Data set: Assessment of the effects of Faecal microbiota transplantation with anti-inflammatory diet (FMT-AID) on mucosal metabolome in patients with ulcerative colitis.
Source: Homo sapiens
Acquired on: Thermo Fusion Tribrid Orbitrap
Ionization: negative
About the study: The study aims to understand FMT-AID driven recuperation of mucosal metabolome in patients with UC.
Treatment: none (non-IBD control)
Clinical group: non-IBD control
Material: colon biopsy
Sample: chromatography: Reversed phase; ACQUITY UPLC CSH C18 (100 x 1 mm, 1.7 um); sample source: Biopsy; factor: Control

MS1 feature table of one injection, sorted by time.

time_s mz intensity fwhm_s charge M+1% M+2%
56 364.986 7.5e4 14 - - -
56 462.963 7.4e4 16 - - -
56 390.082 7.3e4 18 - - -
56 402.012 6.8e4 9 - - -
56 428.857 6.7e4 18 - - -
56 336.888 6.2e4 35 - - -
56 136.863 6.0e4 18 - - -
56 379.029 5.8e4 32 - - -
56 304.116 5.6e4 12 - - -
56 439.051 5.1e4 28 - - -
56 459.101 4.8e4 9 - - -
56 397.891 4.5e4 18 - - -
56 260.017 4.3e4 39 - - -
56 437.071 4.1e4 16 - - -
56 567.125 3.3e4 18 - - -
56 210.983 3.3e4 7 - - -
56 248.979 3.2e4 18 - - -
56 257.820 3.1e4 7 - - -
56 342.072 3.1e4 11 - - -
56 402.942 3.0e4 7 - - -
56 560.940 3.0e4 16 - - -
56 598.141 2.7e4 14 - - -
58 207.837 2.7e5 18 - - -
58 451.051 2.4e5 21 - - -
58 116.072 1.6e5 9 - - -
58 326.066 1.6e5 21 - - -
58 284.843 1.4e5 28 - - -
58 496.865 1.3e5 20 - - -
58 386.975 1.3e5 14 - - -
58 444.821 1.1e5 21 - - -
58 209.834 1.0e5 18 - - -
58 253.051 8.5e4 27 - - -
58 194.942 8.0e4 32 - - -
58 463.027 7.4e4 11 - - -
58 308.089 7.2e4 18 - - -
58 512.040 6.2e4 18 - - -
58 434.865 5.8e4 28 - - -
58 427.055 5.6e4 16 - - -
58 176.931 5.2e4 30 - - -
58 467.082 4.3e4 7 - - -
58 296.896 3.8e4 27 - - -
58 366.059 3.8e4 14 - - -
58 158.847 3.7e4 16 - - -
58 254.992 3.6e4 7 - - -
58 170.046 3.1e4 16 - - -
58 274.888 2.5e4 9 - - -
58 348.972 2.4e4 9 - - -
60 290.089 2.5e5 23 1 14 -
60 189.034 2.5e5 7 - - -
60 273.002 1.7e5 11 - - -
60 617.207 1.4e5 16 - - -
60 478.098 1.2e5 20 - - -
60 455.981 8.8e4 25 - - -
60 666.108 7.8e4 18 - - -
60 194.951 6.0e4 30 - - -
60 173.468 5.6e4 21 - - -
60 382.820 4.3e4 18 - - -
60 356.989 3.8e4 16 - - -
60 721.992 3.3e4 7 - - -
60 286.840 3.1e4 12 - - -
60 495.868 2.7e4 14 - - -
62 476.959 2.1e5 32 - - -
62 469.061 1.7e5 27 - - -
62 325.042 1.6e5 9 - - -
62 194.939 1.2e5 32 - - -
62 624.014 9.0e4 16 - - -
62 178.940 8.8e4 28 - - -
62 609.157 4.7e4 12 - - -
62 126.980 4.2e4 43 - - -
62 159.030 4.2e4 11 - - -
62 550.120 4.1e4 14 - - -
62 446.949 3.5e4 32 - - -
62 606.874 3.3e4 9 - - -
62 366.961 3.2e4 20 - - -
64 351.039 2.8e5 12 - - -
64 602.031 2.6e5 16 1 14 -
64 273.039 2.5e5 35 - - -
64 489.043 2.3e5 35 - - -
64 96.971 1.8e5 34 - - -
64 257.880 1.6e5 12 - - -
64 552.955 1.6e5 21 - - -
64 134.865 1.3e5 18 - - -
64 159.011 1.2e5 14 - - -
64 538.120 1.2e5 18 - - -
64 243.063 1.2e5 12 - - -
64 259.877 1.1e5 12 - - -
64 268.984 1.1e5 32 - - -
64 526.036 9.4e4 20 - - -
64 535.120 9.2e4 9 - - -
64 354.062 9.2e4 23 - - -
64 167.837 8.5e4 21 - - -
64 343.053 7.4e4 14 - - -
64 496.004 7.0e4 25 - - -
64 557.009 6.8e4 30 - - -
64 134.866 6.8e4 18 - - -
64 541.790 6.8e4 21 1 55 -
64 471.044 6.6e4 9 - - -
64 334.063 6.1e4 33 - - -
64 293.856 6.1e4 11 - - -
64 341.040 5.8e4 9 - - -
64 295.853 5.7e4 11 - - -
64 484.988 5.6e4 27 - - -
64 475.098 5.5e4 7 - - -
64 321.024 5.4e4 16 - - -
64 509.112 4.8e4 18 - - -
64 426.982 4.7e4 27 - - -
64 608.838 4.4e4 16 - - -
64 424.111 4.3e4 11 - - -
64 190.952 4.1e4 37 - - -
64 526.999 4.0e4 28 - - -
64 438.982 4.0e4 28 - - -
64 290.037 4.0e4 39 - - -
64 436.967 3.9e4 25 - - -
64 421.067 3.9e4 37 - - -
64 488.059 3.5e4 9 - - -
64 423.055 3.3e4 14 - - -
64 292.916 3.0e4 11 - - -
64 606.088 2.9e4 7 - - -
64 447.032 2.6e4 30 - - -
64 291.002 2.4e4 11 - - -
65 243.814 2.2e5 18 - - -
65 329.005 2.1e5 28 - - -
65 241.817 2.1e5 18 - - -
65 442.121 1.9e5 11 - - -
65 574.937 1.8e5 23 - - -
65 333.028 1.6e5 11 - - -
65 510.860 1.6e5 21 - - -
65 319.049 1.4e5 11 - - -
65 261.806 1.4e5 16 - - -
65 238.977 1.3e5 12 - - -
65 363.034 1.3e5 16 - - -
65 158.925 1.3e5 27 - - -
65 319.812 1.3e5 35 - - -
65 303.013 1.3e5 18 - - -
65 350.951 1.2e5 14 - - -
65 294.928 1.1e5 23 - - -
65 431.037 9.6e4 27 - - -
65 350.042 9.0e4 11 - - -
65 492.934 7.2e4 23 - - -
65 194.943 6.9e4 12 - - -
65 245.811 6.5e4 18 - - -
65 296.970 6.4e4 43 - - -
65 617.031 6.4e4 21 - - -
65 337.079 6.3e4 16 - - -
65 221.903 6.3e4 19 - - -
65 560.080 6.1e4 35 - - -
65 383.810 5.2e4 30 - - -
65 288.054 5.2e4 7 - - -
65 332.032 5.0e4 11 - - -
65 506.002 4.4e4 14 - - -
65 231.864 4.2e4 20 - - -
65 190.973 4.1e4 11 - - -
65 273.824 3.9e4 9 - - -
65 271.828 3.9e4 9 - - -
65 179.892 3.8e4 7 - - -
65 484.905 3.8e4 25 - - -
65 450.107 3.4e4 9 - - -
65 408.957 3.4e4 16 - - -
65 326.980 3.3e4 34 - - -
65 292.915 3.3e4 16 - - -
65 289.018 2.9e4 7 - - -
65 330.872 2.5e4 18 - - -
65 533.069 2.3e4 18 - - -
67 387.011 3.1e5 30 - - -
67 424.967 2.1e5 27 - - -
67 381.813 1.6e5 30 - - -
67 297.015 1.3e5 32 - - -
67 208.962 1.2e5 41 - - -
67 343.021 1.0e5 34 - - -
67 416.938 1.0e5 35 - - -
67 486.044 9.2e4 20 - - -
67 371.016 8.8e4 37 - - -
67 207.015 8.8e4 25 - - -
67 169.834 7.5e4 20 - - -
67 443.813 6.8e4 28 - - -
67 639.767 6.0e4 20 - - -
67 672.914 5.8e4 18 - - -
67 456.982 3.9e4 27 - - -
67 284.979 3.6e4 34 - - -
67 650.933 3.5e4 12 - - -
67 505.074 3.0e4 30 - - -
67 381.881 2.9e4 12 - - -
69 154.869 2.8e5 27 - - -
69 364.946 2.6e5 28 - - -
69 333.024 2.6e5 16 - - -
69 157.863 2.6e5 28 - - -
69 252.974 2.0e5 16 - - -
69 156.866 1.9e5 18 - - -
69 133.017 1.6e5 14 - - -
69 331.949 1.5e5 12 - - -
69 151.874 1.2e5 30 - - -
69 137.892 1.0e5 27 - - -
69 232.940 9.5e4 14 - - -
69 514.915 8.5e4 21 - - -
69 488.879 7.8e4 21 - - -
69 631.153 5.9e4 7 - - -
69 252.906 5.5e4 35 - - -
69 549.064 5.1e4 32 - - -
69 154.975 5.0e4 44 - - -
69 417.022 5.0e4 39 - - -
